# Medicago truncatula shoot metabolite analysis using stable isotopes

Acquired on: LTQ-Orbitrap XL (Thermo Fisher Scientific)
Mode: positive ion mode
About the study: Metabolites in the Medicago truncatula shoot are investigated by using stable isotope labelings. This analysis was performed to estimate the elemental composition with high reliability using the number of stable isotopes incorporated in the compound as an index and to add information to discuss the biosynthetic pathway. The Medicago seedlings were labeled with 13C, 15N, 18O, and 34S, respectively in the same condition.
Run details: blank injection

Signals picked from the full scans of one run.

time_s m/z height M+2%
2667 663.321 1.7e4 -
2667 323.147 1.4e4 -
2669 782.550 3.1e4 -
2669 782.599 1.8e4 -
2669 684.563 1.5e4 -
2669 910.530 1.3e4 -
2671 299.241 1.5e4 -
2671 256.116 1.4e4 -
2673 747.519 3.4e4 -
2673 399.163 1.5e4 -
2675 619.398 2.5e4 -
2675 601.520 2.1e4 -
2675 355.230 1.5e4 -
2675 264.175 1.4e4 -
2675 250.159 1.3e4 -
2677 758.545 3.2e4 -
2677 589.351 2.7e4 -
2677 413.267 1.7e4 -
2677 586.622 1.7e4 -
2677 359.168 1.6e4 -
2677 578.355 1.4e4 -
2677 422.239 1.2e4 -
2677 265.253 1.2e4 -
2678 806.569 2.6e4 -
2678 852.762 2.4e4 -
2678 355.173 1.8e4 -
2678 255.232 1.5e4 -
2678 635.393 1.4e4 -
2680 715.475 1.7e4 -
2680 551.269 1.6e4 -
2680 659.326 1.4e4 -
2680 399.767 1.4e4 -
2680 524.308 1.3e4 -
2682 303.232 2.1e4 -
2682 722.498 2.0e4 -
2682 731.543 1.9e4 -
2682 332.280 1.8e4 -
2682 724.486 1.3e4 -
2682 712.464 1.2e4 -
2684 729.471 2.1e4 -
2684 280.264 1.9e4 -
2684 703.353 1.4e4 -
2684 739.506 1.4e4 -
2684 838.544 1.2e4 -
2686 409.220 1.8e4 -
2686 433.205 1.7e4 -
2686 401.215 1.6e4 -
2686 411.163 1.5e4 -
2686 309.131 1.4e4 -
2686 622.381 1.4e4 -
2688 314.269 2.5e4 -
2688 339.142 2.4e4 -
2688 200.372 2.3e4 -
2688 371.168 2.2e4 -
2688 559.274 1.8e4 -
2688 758.609 1.5e4 -
2688 521.384 1.4e4 -
2688 719.533 1.3e4 -
2690 817.580 4.0e4 -
2690 149.024 1.7e4 -
2690 395.168 1.7e4 -
2690 480.281 1.6e4 -
2690 409.184 1.5e4 -
2690 425.179 1.4e4 -
2690 311.222 1.4e4 -
2692 579.527 3.4e4 -
2692 851.347 2.8e4 -
2692 852.598 2.5e4 -
2692 758.633 1.9e4 -
2692 650.404 1.7e4 -
2692 535.273 1.6e4 -
2692 323.241 1.5e4 -
2692 824.567 1.4e4 -
2692 188.651 1.2e4 -
2692 522.292 1.2e4 -
2693 689.494 2.5e4 -
2693 810.602 2.0e4 -
2693 324.202 1.8e4 -
2693 506.297 1.5e4 -
2693 577.092 1.5e4 -
2693 608.365 1.5e4 -
2693 711.497 1.3e4 -
2695 819.596 3.7e4 -
2695 319.225 2.7e4 -
2695 343.173 1.5e4 -
2697 279.127 3.2e4 -
2697 438.270 2.2e4 -
2697 459.203 2.0e4 -
2697 478.302 1.3e4 -
2697 334.186 1.2e4 -
2697 838.633 1.2e4 -
2697 759.638 1.2e4 -
2697 235.170 1.1e4 -
2699 758.546 3.2e4 -
2699 551.268 1.3e4 -
2701 709.482 2.1e4 -
2701 298.246 1.8e4 -
2701 754.539 1.5e4 -
2701 736.513 1.5e4 -
2701 820.536 1.3e4 -
2701 659.326 1.2e4 -
2703 407.256 2.1e4 -
2703 569.294 1.8e4 -
2703 553.511 1.5e4 -
2703 365.194 1.4e4 -
2703 270.132 1.3e4 -
2707 297.059 3.9e4 -
2707 806.556 3.8e4 -
2707 358.980 3.4e4 -
2707 758.540 2.8e4 -
2707 731.326 2.6e4 -
2707 685.445 2.1e4 -
2707 271.227 1.7e4 -
2707 557.258 1.6e4 -
2707 473.200 1.6e4 -
2707 491.247 1.5e4 -
2707 123.092 1.5e4 -
2707 327.142 1.3e4 -
2708 651.444 2.9e4 -
2708 301.217 2.4e4 -
2708 414.238 1.5e4 -
2708 771.575 1.4e4 -
2708 355.230 1.3e4 -
2708 608.365 1.3e4 -
2708 188.649 1.2e4 -
2710 125.082 1.9e4 -
2710 743.450 1.9e4 -
2710 627.300 1.7e4 -
2710 498.328 1.5e4 -
2710 748.526 1.3e4 -
2712 318.192 2.3e4 -
2712 667.480 2.3e4 -
2712 701.440 1.8e4 -
2712 323.147 1.7e4 -
2712 443.208 1.6e4 -
2712 497.273 1.4e4 -
2712 429.174 1.4e4 -
2714 587.268 1.8e4 -
2714 445.205 1.7e4 -
2714 728.524 1.7e4 -
2714 495.257 1.4e4 -
2714 643.331 1.3e4 -
2714 665.336 1.2e4 -
2716 814.635 2.7e4 -
2716 582.608 2.1e4 -
2716 654.604 1.8e4 -
2716 577.067 1.7e4 -
2716 455.190 1.6e4 -
2716 722.498 1.4e4 -
2718 751.295 3.6e4 -
2718 806.569 2.6e4 -
2718 585.618 2.1e4 -
2718 808.573 1.8e4 -
2718 605.279 1.6e4 -
2718 348.202 1.6e4 -
2718 759.638 1.5e4 -
2718 739.499 1.2e4 -
2718 522.292 1.2e4 -
2720 463.235 1.8e4 -
2722 855.772 2.5e4 -
2722 543.278 1.7e4 -
2722 422.239 1.5e4 -
2722 852.762 1.5e4 -
2722 525.232 1.5e4 -
2722 460.224 1.2e4 -
2724 590.355 1.9e4 -
2724 581.605 1.8e4 -
2724 223.989 1.7e4 -
2724 525.268 1.7e4 -
2724 820.537 1.5e4 -
2724 851.548 1.4e4 -
2724 577.038 1.4e4 -
2724 597.289 1.4e4 -
2725 645.467 2.4e4 -
2725 582.349 2.0e4 -
2725 476.286 2.0e4 -
2725 754.539 1.4e4 -
2725 432.260 1.4e4 -
2725 782.539 1.2e4 -
2727 384.263 1.9e4 -
2727 376.288 1.8e4 -
2727 255.232 1.5e4 -
2727 322.187 1.5e4 -
2727 577.174 1.4e4 -
2727 507.405 1.4e4 -
2727 473.200 1.2e4 -
2729 141.091 1.9e4 -
2729 782.604 1.9e4 -
2729 599.304 1.3e4 -
2729 404.265 1.2e4 -
2731 707.488 1.8e4 -
2731 250.159 1.2e4 -
2733 713.477 2.1e4 -
2733 318.192 1.8e4 -
2733 155.107 1.4e4 -
2733 157.086 1.4e4 -
2735 414.238 2.0e4 -
2735 739.499 1.6e4 -
2735 851.758 1.5e4 -
2735 605.316 1.3e4 -
2737 623.956 1.8e4 -
2737 569.294 1.7e4 -
2737 557.258 1.5e4 -
2737 298.246 1.2e4 -
2737 390.213 1.2e4 -
2739 597.489 2.8e4 -
2739 393.262 1.7e4 -
2739 815.637 1.7e4 -
2739 355.285 1.6e4 -
2739 825.733 1.5e4 -
2739 566.318 1.5e4 -
2739 678.472 1.2e4 -
2739 588.337 1.2e4 -
2740 865.530 2.5e4 -
2740 782.596 2.2e4 -
2740 348.202 1.6e4 -
2740 321.240 1.3e4 -
2742 782.550 3.0e4 -
2742 550.323 1.9e4 -
2742 556.370 1.6e4 -
2744 577.351 2.3e4 -
2744 692.514 1.8e4 -
2744 581.605 1.8e4 -
2744 541.299 1.7e4 -
2744 513.416 1.6e4 -
2744 472.224 1.6e4 -
2744 739.509 1.5e4 -
2744 499.216 1.4e4 -
2746 737.498 2.4e4 -
2746 800.583 2.0e4 -
2746 731.543 1.9e4 -
2746 396.223 1.8e4 -
2746 255.232 1.8e4 -
2746 377.267 1.7e4 -
2746 337.163 1.7e4 -
2746 327.142 1.6e4 -
2746 553.299 1.2e4 -
2748 813.621 3.4e4 -
2748 200.376 2.4e4 -
2748 601.441 2.3e4 -
2748 788.621 1.6e4 -
2748 758.634 1.3e4 -
2750 808.573 1.9e4 -
2750 107.967 1.8e4 -
2750 851.548 1.7e4 -
2750 622.381 1.4e4 -
2753 301.217 3.5e4 -
2753 643.589 2.5e4 -
2753 295.227 2.4e4 -
2753 299.258 1.8e4 -
2755 854.768 2.8e4 -
2755 807.566 1.6e4 -
2757 586.622 1.7e4 -
2757 595.361 1.6e4 -
2757 671.547 1.3e4 -
2757 360.265 1.3e4 -
2759 775.569 4.1e4 -
2759 675.488 3.5e4 -
2759 663.321 1.9e4 -
2759 643.331 1.8e4 -
2759 859.536 1.8e4 -
2759 455.190 1.7e4 -
2759 460.224 1.7e4 -
2759 851.253 1.6e4 -
2759 703.353 1.5e4 -
2759 797.582 1.2e4 -
2761 273.222 2.1e4 -
2761 701.280 2.0e4 -
2761 739.508 2.0e4 -
2761 579.929 1.6e4 -
2761 409.220 1.4e4 -
2761 491.247 1.3e4 -
2763 443.208 1.8e4 -
2763 552.339 1.8e4 -
2763 413.267 1.6e4 -
2763 607.361 1.6e4 -
2763 621.310 1.6e4 -
2763 801.504 1.5e4 -
2763 154.159 1.4e4 -
2765 434.239 1.8e4 -
2765 820.536 1.7e4 -
2765 650.404 1.7e4 -
2765 436.270 1.6e4 -
2765 808.573 1.5e4 -
2767 316.285 3.0e4 -
2767 730.503 1.9e4 -
2767 725.439 1.9e4 -
2767 577.287 1.8e4 -
2767 789.548 1.5e4 -
2767 525.268 1.5e4 -
2767 367.209 1.4e4 -
2768 445.257 2.0e4 -
2768 688.492 1.9e4 -
2768 252.175 1.7e4 -
2768 416.198 1.5e4 -
2768 719.533 1.4e4 -
2768 721.502 1.3e4 -
2768 112.018 1.3e4 -
2770 858.520 3.9e4 -
2770 706.475 2.0e4 -
2770 334.186 1.7e4 -
2770 323.147 1.7e4 -
2770 615.300 1.6e4 -
2770 123.092 1.3e4 -
2772 851.347 4.0e4 -
2772 579.427 2.8e4 -
2772 717.436 2.7e4 -
2772 675.444 2.5e4 -
2772 654.604 2.0e4 -
2772 722.498 1.7e4 -
2772 437.245 1.6e4 -
2772 535.274 1.5e4 -
2774 735.482 3.3e4 -
2774 411.163 1.5e4 -
2776 853.765 2.3e4 -
2776 816.650 2.0e4 -
2776 659.326 1.8e4 -
2776 1061.820 1.7e4 -
2776 516.251 1.5e4 -
2776 529.226 1.3e4 -
2777 731.487 2.8e4 -
2777 758.599 2.6e4 -
2777 782.597 2.1e4 -
2777 107.967 1.9e4 -
2777 620.365 1.8e4 -
2777 509.237 1.7e4 -
2777 762.506 1.4e4 -
2779 690.472 3.7e4 -
2779 700.501 3.0e4 -
2779 219.175 2.8e4 -
2779 125.108 2.3e4 -
2779 758.537 2.1e4 -
2779 605.279 2.0e4 -
2779 482.261 2.0e4 -
2779 849.514 1.7e4 -
2779 703.352 1.6e4 -
2781 200.377 2.5e4 -
2781 399.163 2.1e4 -
2781 188.621 2.0e4 -
2781 676.456 1.8e4 -
2781 702.508 1.8e4 -
2781 471.247 1.7e4 -
2781 141.091 1.6e4 -
2781 295.227 1.5e4 -
2781 188.605 1.2e4 -
2783 782.551 3.4e4 -
2783 758.547 3.3e4 -
2783 297.083 2.7e4 -
2783 587.268 1.9e4 -
2783 585.618 1.8e4 -
2783 608.365 1.6e4 -
2783 463.235 1.4e4 -
2783 325.162 1.4e4 -
2785 401.194 3.6e4 -
2785 394.330 3.3e4 -
2785 711.460 3.3e4 -
2785 608.393 2.6e4 -
2785 859.535 2.1e4 -
2785 537.268 1.6e4 -
2785 499.216 1.5e4 -
2785 801.513 1.4e4 -
2786 427.213 4.1e4 -
2786 611.305 2.4e4 -
2786 432.260 1.9e4 -
2786 566.318 1.6e4 -
2786 342.254 1.5e4 -
2786 464.250 1.4e4 -
2786 815.637 1.3e4 -
2788 788.621 1.8e4 -
2788 235.170 1.4e4 -
2790 672.454 3.2e4 -
2790 606.349 1.9e4 -
2790 767.484 1.7e4 -
2790 337.235 1.6e4 -
2790 535.273 1.4e4 -
2792 726.371 2.9e4 -
2792 437.375 2.6e4 -
2792 606.386 2.4e4 -
2792 491.247 1.6e4 -
2792 149.024 1.3e4 -
2794 224.144 1.5e4 -
2794 838.634 1.3e4 -
2795 230.140 2.4e4 -
2795 200.380 2.3e4 -
2795 182.985 1.9e4 -
2795 409.220 1.7e4 -
2795 727.535 1.4e4 -
2795 685.342 1.3e4 -
2797 788.545 3.3e4 -
2797 384.263 2.3e4 -
2797 852.762 2.0e4 -
2797 655.552 2.0e4 -
2797 754.539 1.7e4 -
2797 575.268 1.6e4 -
2797 851.758 1.4e4 -
2799 535.401 2.2e4 -
2799 739.499 2.1e4 -
2799 661.342 1.5e4 -
2799 188.600 1.1e4 -
2801 577.351 2.6e4 -
